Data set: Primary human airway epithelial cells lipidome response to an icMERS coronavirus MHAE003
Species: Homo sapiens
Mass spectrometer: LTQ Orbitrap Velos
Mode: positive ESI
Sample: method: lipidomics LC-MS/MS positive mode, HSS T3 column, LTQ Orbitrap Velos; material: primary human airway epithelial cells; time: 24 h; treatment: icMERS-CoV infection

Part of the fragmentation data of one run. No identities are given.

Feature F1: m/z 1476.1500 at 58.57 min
# m/z	相対強度
629.8397	80
630.8149	100
631.8262	77
632.8711	78
633.9324	35
704.7180	43
706.7383	28
747.9109	24
770.9000	27
771.8599	75
772.8777	69
773.8586	95
774.8752	79
995.1787	37

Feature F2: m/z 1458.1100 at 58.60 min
# m/z	相対強度
390.4196	43
391.4196	24
587.7982	10
588.8196	18
589.8596	8
711.9277	6
728.7335	64
729.8135	100
730.7635	65
977.1649	8
978.2126	24
979.0925	31
1381.1456	7

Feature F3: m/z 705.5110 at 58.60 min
# m/z	相対強度
184.0727	100
340.2910	11
341.2943	14
342.2967	6

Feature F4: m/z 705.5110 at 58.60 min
# m/z	相対強度
184.1805	46
365.4429	85
366.4537	100
394.4700	10
563.8470	13
564.8304	95
565.8098	61
647.7078	10
649.1454	11
649.8674	34
650.7700	35
661.7166	23
687.8279	55
688.8289	26

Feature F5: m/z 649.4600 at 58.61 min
# m/z	相対強度
95.0853	7
264.2679	41
265.2525	19
282.2784	45
283.2815	7
300.2888	59
301.2923	11
480.2719	6
481.2365	7
536.3356	46
537.3399	100
593.4029	21
630.6157	10
631.6185	7

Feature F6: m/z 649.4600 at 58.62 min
# m/z	相対強度
537.5635	7
592.6753	31
593.6252	100
630.8784	6

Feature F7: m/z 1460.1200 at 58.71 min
# m/z	相対強度
390.4155	38
391.4341	37
392.4038	18
591.7726	22
617.7681	14
728.7242	24
729.7783	74
730.8488	100
731.7972	97
732.7795	42
758.8828	23
978.7560	23
980.0741	18
981.1587	19

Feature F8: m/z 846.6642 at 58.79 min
# m/z	相対強度
104.1068	75
124.9998	5
134.9019	4
184.0728	100
246.0909	6
283.2624	6
482.8577	4
513.3298	5
593.1547	5
641.8138	5
661.6038	9
806.7433	5
821.2332	4
846.6552	30

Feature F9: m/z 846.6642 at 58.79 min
# m/z	相対強度
184.1810	7
659.8726	10
660.7932	16
661.7490	100
705.8781	5
788.9169	27
828.8224	19
829.7910	6

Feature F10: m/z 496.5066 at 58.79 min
# m/z	相対強度
139.1661	6
153.1843	7
298.6877	11
356.6605	5
422.6651	23
435.5233	4
436.6512	5
440.4608	17
462.2466	17
463.3378	5
466.7993	24
477.9408	8
478.7085	100

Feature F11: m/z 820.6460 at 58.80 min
# m/z	相対強度
104.1067	7
184.0729	100
246.0884	15
255.2311	86
283.2626	94
311.2938	90

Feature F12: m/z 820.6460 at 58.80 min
# m/z	相対強度
184.1495	17
246.1880	7
255.2917	57
283.3451	100
633.9240	5
635.7937	29
679.2529	5
679.8546	36
761.0464	5
761.8103	12
762.8082	14
777.8619	9
802.8722	50
803.9371	10

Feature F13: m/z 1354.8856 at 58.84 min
# m/z	相対強度
566.8228	5
567.8132	7
750.7881	4
770.8344	20
771.9388	12
772.9906	5
786.8138	8
788.8285	100
789.9388	45

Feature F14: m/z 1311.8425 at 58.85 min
# m/z	相対強度
566.6623	11
600.2734	7
635.8293	5
744.9468	24
745.7076	9
746.8096	100
858.7391	5
875.1941	5
926.2325	5
963.9329	8
973.8951	7
1253.3378	11
1254.2545	11
1297.5566	5

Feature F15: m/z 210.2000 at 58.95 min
# m/z	相対強度
138.1580	100
138.8221	12

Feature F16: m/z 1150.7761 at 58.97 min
# m/z	相対強度
293.3015	18
424.9101	11
463.4240	18
530.3975	11
537.5806	11
546.4500	15
667.8495	26
785.7692	19
827.5692	25
971.2145	13
989.1238	71
1065.4642	11
1092.0612	16
1133.1270	100

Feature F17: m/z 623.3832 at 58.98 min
# m/z	相対強度
399.1339	5
455.1965	33
511.2592	100
567.3217	18

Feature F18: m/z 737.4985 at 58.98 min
# m/z	相対強度
112.0971	5
123.1166	9
134.9713	6
135.9100	6
184.0728	100
185.0764	26
186.0773	19
207.1306	6
292.2964	11
368.3536	18
497.5332	5
531.2734	6
620.6174	6

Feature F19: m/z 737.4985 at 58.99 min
# m/z	相対強度
184.1509	100
185.1991	25
590.8313	17
611.7130	11
612.8914	55
613.9200	10
624.6206	12
663.7903	10
676.9402	11
680.7668	21
681.7937	19
718.9561	35
719.9009	56
720.9360	8

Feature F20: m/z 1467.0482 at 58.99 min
# m/z	相対強度
662.7950	29
721.8942	65
728.7421	50
736.8949	21
740.1733	49
740.8016	100
748.0054	28
761.8585	33
762.8824	20
766.8344	47
814.8805	36
963.1786	21
989.0310	42
1185.0640	21

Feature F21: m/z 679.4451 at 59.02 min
# m/z	相対強度
106.0126	7
106.9203	7
272.2341	6
299.1415	6
323.2573	6
348.6783	8
354.3295	6
407.1733	6
542.5318	6
566.3453	47
567.3488	100
622.4075	13
623.4101	88
630.3480	6

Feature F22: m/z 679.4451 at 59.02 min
# m/z	相対強度
538.8151	5
567.6561	6
621.6886	8
622.6069	58
623.6178	100
660.9110	9
661.8146	12
662.7977	7

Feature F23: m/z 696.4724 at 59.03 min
# m/z	相対強度
440.5386	9
551.7558	7
584.6859	8
623.5925	25
637.0875	6
638.1702	8
639.0455	15
639.7781	13
640.7029	8
661.0802	7
677.9527	25
678.9645	100
679.7171	61
681.7854	7

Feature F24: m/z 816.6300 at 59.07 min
# m/z	相対強度
184.1452	54
185.1252	13
186.1017	7
631.7860	100

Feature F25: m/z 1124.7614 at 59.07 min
# m/z	相対強度
320.3043	17
488.3296	34
493.7307	17
496.7722	43
538.5601	100
568.9122	15
639.0509	14
728.8298	27
756.1366	15
759.1074	14
765.0836	20
1065.1545	14
1079.1610	21
1107.2889	50

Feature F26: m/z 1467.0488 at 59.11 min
# m/z	相対強度
621.9954	19
655.1086	55
678.4712	22
747.0436	67
954.8655	18
1062.9008	24
1098.4419	45
1279.7841	17
1336.1614	47
1354.4042	20
1356.1442	48
1407.5225	27
1419.9999	16
1448.8965	100

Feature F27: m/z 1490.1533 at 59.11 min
# m/z	相対強度
341.6683	16
390.4724	13
464.9153	15
579.7769	42
629.7747	57
720.8901	19
746.8284	23
758.9570	16
770.8152	36
788.8997	100
790.9364	27
1100.6085	12
1307.5874	13
1458.4845	11

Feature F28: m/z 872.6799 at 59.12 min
# m/z	相対強度
184.0004	11
210.2690	10
262.1686	7
627.8252	11
647.9336	8
687.1387	15
687.8264	100
751.8156	32
759.9047	13
760.9539	12
812.9316	10
814.0323	8
814.9609	70
854.9263	47

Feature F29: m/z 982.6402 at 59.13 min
# m/z	相対強度
157.8090	4
184.0729	19
210.8384	5
283.2625	92
284.2653	54
311.2935	100
312.2969	58
313.3020	7
637.3480	4
646.5651	4
857.8755	4

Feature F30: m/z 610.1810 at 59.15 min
# m/z	相対強度
149.0445	19
167.0550	7
221.0837	29
239.0943	18
281.0504	13
285.0089	38
299.0609	25
344.9753	7
355.0689	100
400.9837	11
415.0354	10
418.9941	9

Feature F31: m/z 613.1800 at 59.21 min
# m/z	相対強度
149.0442	44
221.0835	35
222.0843	22
239.0941	28
285.0087	40
286.0088	46
287.0058	48
299.0605	21
300.0614	24
301.0582	24
355.0688	47
356.0690	79
357.0663	100
358.0667	94

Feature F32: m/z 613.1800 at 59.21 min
# m/z	相対強度
221.1584	4
281.1518	4
283.1552	4
355.2149	49
356.2196	62
357.1965	100
358.1582	50
373.2213	5
556.5849	10
579.2889	5
580.2839	7
595.4300	5
596.3259	4

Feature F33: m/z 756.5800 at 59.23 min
# m/z	相対強度
146.9813	11
184.0728	69
321.0057	6
361.4146	6
364.2851	5
365.3044	57
366.3071	100
367.3103	72
390.2783	8
391.2790	11
516.2995	5
538.1557	5
542.1146	5
743.7525	6

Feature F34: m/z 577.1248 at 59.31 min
# m/z	相対強度
221.1900	47
281.1801	32
355.2917	48
415.2273	28
489.4213	15
519.8431	7
520.8389	6
521.6282	15
540.9125	10
541.8043	8
546.8287	10
558.7929	100
559.7762	85
560.8157	10

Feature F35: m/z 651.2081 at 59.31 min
# m/z	相対強度
590.7786	9
591.8694	24
592.7907	10
593.9779	10
594.6253	22
595.5383	54
605.0153	8
605.8502	15
614.9562	6
615.8378	15
618.7574	8
632.8017	94
633.7949	100
634.8401	14

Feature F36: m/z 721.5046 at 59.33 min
# m/z	相対強度
184.1332	76
185.1094	15
579.7383	13
580.7390	100
581.7449	37
663.6606	47
665.7791	5
676.6876	10
703.9242	7
704.8219	8
705.7085	4

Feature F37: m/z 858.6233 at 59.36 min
# m/z	相対強度
195.0529	11
196.2005	100
196.8163	12
246.1357	53
673.7416	11

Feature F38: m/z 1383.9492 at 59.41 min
# m/z	相対強度
383.9357	25
388.9792	24
568.8425	24
570.0476	21
789.1090	28
806.1002	24
814.9026	66
815.8417	94
1030.5417	62
1064.1919	100
1113.9072	44
1115.4583	30
1152.7960	31
1365.4723	33

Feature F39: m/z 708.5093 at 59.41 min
# m/z	相対強度
439.2026	7
495.2643	75
551.3275	100
607.3898	56
663.4523	11

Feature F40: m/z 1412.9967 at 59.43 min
# m/z	相対強度
326.2343	22
514.5087	20
628.6889	32
716.5143	22
729.9789	28
809.6466	27
974.7805	40
993.2119	27
1016.0706	24
1057.4094	20
1255.1443	19
1289.2512	43
1305.2565	100
1392.2631	35

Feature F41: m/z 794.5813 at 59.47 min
# m/z	相対強度
601.5538	5
608.8126	10
609.8629	8
633.6028	6
653.9999	42
663.3411	8
664.5988	6
671.7683	7
694.7986	6
735.7947	59
751.7454	100
753.0583	9
761.7952	7
776.2017	11

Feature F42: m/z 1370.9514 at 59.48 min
# m/z	相対強度
661.8508	42
756.9117	38
789.0312	100
889.9407	33
1028.0303	50
1097.9755	21
1157.5498	22
1168.0504	33
1194.0594	49
1223.9803	38
1234.5621	28
1269.0735	49
1287.8414	25
1360.6664	30

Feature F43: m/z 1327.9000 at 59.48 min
# m/z	相対強度
495.5975	13
496.3893	10
551.5405	9
552.6199	10
607.6122	8
608.6454	28
609.6683	10
663.6577	25
664.7076	100
665.6667	21
745.3801	10
1175.2090	5
1273.1531	4
1308.7554	7

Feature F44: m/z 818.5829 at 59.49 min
# m/z	相対強度
184.1001	11
185.1118	7
186.2312	7
607.7151	4
633.7570	73
663.6437	100

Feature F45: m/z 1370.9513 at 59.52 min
# m/z	相対強度
380.4267	21
719.0387	17
760.8448	15
788.9498	100
790.0254	56
805.9583	18
1008.4536	19
1065.2936	18
1074.8236	16
1124.7888	18
1135.5475	14
1148.4025	43
1174.0746	15
1352.0732	46

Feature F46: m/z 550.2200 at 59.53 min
# m/z	相対強度
221.1514	32
295.1641	17
369.2520	32
443.2596	20
517.3187	4
519.7117	8
531.7167	57
533.2269	100

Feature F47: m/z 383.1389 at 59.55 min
# m/z	相対強度
327.2080	100
327.9319	12

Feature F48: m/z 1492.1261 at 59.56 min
# m/z	相対強度
605.7581	100
606.7708	74
746.7145	57
747.7684	48

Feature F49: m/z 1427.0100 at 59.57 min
# m/z	相対強度
282.9203	24
550.8085	23
626.6973	24
912.3108	21
987.9058	24
1065.1531	47
1069.3193	22
1090.1903	41
1146.2361	26
1233.2386	26
1373.5547	100
1390.0073	28
1402.8455	29
1413.6187	32

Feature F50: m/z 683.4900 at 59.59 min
# m/z	相対強度
211.7861	27
224.8799	32
233.9814	40
240.0880	30
308.1499	28
441.4332	21
464.7794	49
469.9572	25
532.9784	100
534.8855	94
596.9278	78
609.4181	62
622.9756	39
627.7188	57

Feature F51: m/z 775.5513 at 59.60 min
# m/z	相対強度
120.9663	6
164.0078	14
184.0728	100
255.2312	13
283.2624	43
311.2941	15
733.5094	9

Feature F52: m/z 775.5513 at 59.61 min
# m/z	相対強度
184.1706	31
185.1002	5
311.3878	21
467.5602	4
591.8483	17
634.8652	6
635.9386	17
663.7737	35
664.7256	10
732.9055	7
733.7919	100
734.8047	6
758.9188	8
759.8838	4

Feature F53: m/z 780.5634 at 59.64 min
# m/z	相対強度
391.4603	54
392.4584	39
416.5124	20
418.3930	19
420.4832	18
639.8162	100
663.8016	19
711.8514	10
721.6395	20
722.6750	17
735.8699	15
737.7274	10
762.1974	32
762.8362	31

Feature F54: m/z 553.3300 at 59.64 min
# m/z	相対強度
440.2058	12
441.2084	25
496.2684	28
497.2706	100
553.3340	19

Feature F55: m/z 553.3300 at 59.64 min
# m/z	相対強度
495.5104	12
496.4961	100
497.4511	94
498.0816	4

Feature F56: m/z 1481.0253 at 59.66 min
# m/z	相対強度
396.3590	10
527.8203	5
613.8357	16
728.7509	9
754.9003	58
798.7456	6
972.7831	7
977.2483	29
1118.5481	6
1288.8898	10
1289.7648	14
1306.4825	100
1371.8950	10
1403.4998	8

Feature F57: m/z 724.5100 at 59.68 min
# m/z	相対強度
507.6925	5
551.8582	5
599.8605	4
623.7941	5
632.7867	4
663.8376	68
664.6992	89
665.7214	100
667.6395	18
681.8240	38
705.9412	8
706.9071	16

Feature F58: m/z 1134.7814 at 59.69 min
# m/z	相対強度
495.3711	26
532.5873	53
542.9808	42
617.7761	25
630.9310	33
648.9000	100
687.3862	22
779.8124	24
811.0341	29
931.9723	42
1006.3175	21
1034.0359	45
1103.2024	34
1117.3495	40

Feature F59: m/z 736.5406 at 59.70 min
# m/z	相対強度
184.0728	48
185.0766	9
186.0772	5
227.1984	4
266.2835	100
292.2990	91
495.2532	7
551.3188	9
552.3204	5

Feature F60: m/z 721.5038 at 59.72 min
# m/z	相対強度
238.2362	25
255.7376	79
344.6851	68
375.6835	46
438.6928	72
477.1907	100
487.6913	38
491.5332	43
579.7979	70
580.8282	52
614.7048	47
622.1916	36
673.9746	53
682.1965	31

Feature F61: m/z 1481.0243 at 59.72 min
# m/z	相対強度
360.8568	46
606.8625	60
747.9548	100
753.8824	46
844.3081	41
906.8434	78
914.4938	45
959.0132	36
1316.4832	35
1326.0864	50
1340.5782	57
1366.5260	58
1385.5983	38
1387.8262	48

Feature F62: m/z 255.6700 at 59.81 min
# m/z	相対強度
121.0787	15
121.8867	10
123.1537	18
126.1380	9
127.1490	11
137.0918	13
151.1796	27
171.2160	60
181.0730	50
196.2523	100
197.0894	76
222.2458	9
227.2562	13
239.2159	73

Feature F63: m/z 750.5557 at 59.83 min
# m/z	相対強度
184.1570	5
338.2478	17
351.6934	9
594.0227	6
607.8418	36
608.9885	20
609.8480	30
627.9068	9
630.0599	14
662.5365	11
663.8420	100
707.8318	59
729.9740	11
732.8290	8

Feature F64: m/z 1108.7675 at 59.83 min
# m/z	相対強度
376.4214	19
441.3648	19
507.8627	56
528.2111	21
636.3665	20
687.6819	62
698.5380	23
747.6067	58
768.9666	62
908.9417	23
976.1644	67
996.3204	32
1032.4670	20
1091.1008	100

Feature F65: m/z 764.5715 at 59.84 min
# m/z	相対強度
184.2066	74
580.7351	25
584.8276	100
585.8835	69
622.6340	27
664.7560	94
665.6637	39
666.8220	68
667.7491	84
705.9534	56
707.8090	28
709.8463	39
733.8423	43
747.9478	68

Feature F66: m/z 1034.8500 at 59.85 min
# m/z	相対強度
352.6798	28
353.6639	67
373.4540	38
567.7635	30
602.6116	35
695.9286	43
784.4908	25
921.9900	25
923.4778	44
931.9014	26
949.2365	27
989.2750	88
1017.2563	100
1018.9979	25

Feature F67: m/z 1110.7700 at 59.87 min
# m/z	相対強度
522.7211	21
534.6949	23
550.6867	26
606.7211	40
843.9802	17
852.6525	21
868.2396	19
967.0917	39
1000.0629	36
1025.6868	18
1055.3759	24
1057.3038	17
1079.1082	35
1093.1711	100

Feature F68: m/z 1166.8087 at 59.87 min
# m/z	相対強度
564.8414	38
573.6207	64
580.5539	45
604.0591	62
604.8887	65
798.8676	35
828.9462	52
842.2327	100
947.1814	63
1005.0731	91
1091.0894	75
1135.3195	35
1148.6426	51
1149.4006	59

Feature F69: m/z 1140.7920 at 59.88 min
# m/z	相対強度
370.2712	45
458.6815	27
530.8796	34
535.6008	29
580.4473	26
654.6653	58
803.3857	36
910.8849	41
979.2034	100
991.0696	27
1029.0751	48
1060.4899	33
1107.2705	30
1123.2667	91

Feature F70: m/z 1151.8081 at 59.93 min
# m/z	相対強度
371.6931	20
435.5356	15
566.9298	32
568.9133	18
664.9084	26
666.0319	22
666.9558	39
827.6135	39
991.0216	25
1011.1178	25
1093.2627	31
1121.3853	24
1128.8915	17
1135.3119	100

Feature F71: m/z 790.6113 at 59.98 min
# m/z	相対強度
124.9996	6
184.0728	100
185.0765	31
186.0771	20

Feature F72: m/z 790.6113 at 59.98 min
# m/z	相対強度
184.1619	16
185.2256	7
186.2070	5
605.7872	11
606.7576	100

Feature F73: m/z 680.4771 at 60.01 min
# m/z	相対強度
568.4936	6
623.0089	4
624.7046	21
644.9365	8
661.8682	5
662.9229	100
663.8597	43

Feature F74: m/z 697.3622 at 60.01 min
# m/z	相対強度
305.3759	24
340.1129	29
566.7591	21
641.6475	4
678.8555	13
680.3458	100

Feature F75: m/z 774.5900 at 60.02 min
# m/z	相対強度
184.1196	24
631.8314	8
632.7856	16
633.7782	100

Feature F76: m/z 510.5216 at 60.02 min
# m/z	相対強度
95.0854	11
97.1014	9
109.1011	8
111.1176	11
137.1323	8
140.1429	17
239.2378	10
282.2805	11
296.3274	9
338.3776	12
394.4393	8
454.3519	14
480.5094	16
492.5101	100

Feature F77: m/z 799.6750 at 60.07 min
# m/z	相対強度
184.1998	100
658.8556	17
781.9454	19

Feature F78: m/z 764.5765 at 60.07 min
# m/z	相対強度
184.1918	100
185.1543	24
186.1228	9
579.8049	17
584.7800	18
602.9128	7
623.7941	7
663.6588	6
664.6895	19
665.7159	16
721.6930	26
745.9434	18
746.9512	19
747.9595	7

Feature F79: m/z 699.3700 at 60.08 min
# m/z	相対強度
340.1615	30
341.2849	14
342.1662	21
680.1617	7
680.9114	23
681.7021	90
682.5630	100

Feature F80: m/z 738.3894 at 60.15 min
# m/z	相対強度
266.2834	100
267.2869	86
268.2905	7

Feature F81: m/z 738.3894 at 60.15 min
# m/z	相対強度
400.4537	8
421.4619	10
607.6188	24
663.6127	61
664.8593	8
681.8187	17
682.7814	17
694.7588	21
695.7152	100
702.8093	9
707.0280	7
719.8884	18
720.9153	57
721.7675	9

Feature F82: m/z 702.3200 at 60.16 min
# m/z	相対強度
364.4383	100
390.4524	6
683.9616	5
684.7823	17

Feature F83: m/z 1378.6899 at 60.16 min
# m/z	相対強度
458.5118	34
594.6703	52
686.9673	100
706.5079	34
799.1254	40
808.3387	40
890.4186	38
940.5997	56
988.0377	71
1163.4075	44
1178.3037	53
1229.1150	38
1323.4811	35
1346.6044	66

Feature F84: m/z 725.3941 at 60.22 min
# m/z	相対強度
364.4510	100
388.4617	7
390.4515	32
392.4150	6
594.9120	5
627.7542	7
666.0493	6
667.8905	5
668.8903	7
669.7852	50
670.7731	31
682.8528	9
707.8801	43
708.8292	56

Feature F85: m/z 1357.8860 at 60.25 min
# m/z	相対強度
568.8178	13
736.8181	12
746.1560	15
746.8817	10
751.0383	10
760.7458	10
788.8140	56
789.9204	100
791.0322	20
1067.0972	22
1155.2880	27
1197.2091	10
1245.6783	12
1328.2479	10

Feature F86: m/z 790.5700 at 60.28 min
# m/z	相対強度
184.1155	57
185.0820	12
605.7352	100

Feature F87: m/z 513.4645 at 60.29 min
# m/z	相対強度
173.1626	23
201.2552	100
457.4643	12
495.7584	14

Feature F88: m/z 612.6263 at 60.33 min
# m/z	相対強度
436.6907	4
440.6623	6
450.7390	5
468.7018	8
478.7817	5
482.6911	9
496.7132	13
510.7223	15
524.7479	16
538.8315	15
552.7943	13
566.7727	8
576.7882	5
594.8376	100

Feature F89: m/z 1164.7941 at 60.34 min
# m/z	相対強度
562.5015	60
580.6008	38
588.5028	47
596.8875	35
627.7991	40
678.7578	58
907.2206	40
1003.4858	100
1052.9569	70
1104.9463	35
1107.2810	34
1122.3381	44
1146.2773	47
1147.4656	79

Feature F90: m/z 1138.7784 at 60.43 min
# m/z	相対強度
500.4246	27
534.8971	52
535.5305	39
536.4452	64
554.5898	33
670.9170	35
686.6511	27
761.8081	25
805.8676	27
880.4343	45
1093.4751	39
1094.8555	59
1107.2458	37
1121.2876	100

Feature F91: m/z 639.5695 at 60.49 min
# m/z	相対強度
527.5650	12
565.6841	4
576.8818	8
579.7023	4
583.6364	78
593.7903	5
603.9844	7
604.8759	6
620.8564	41
621.8417	100
622.9147	14
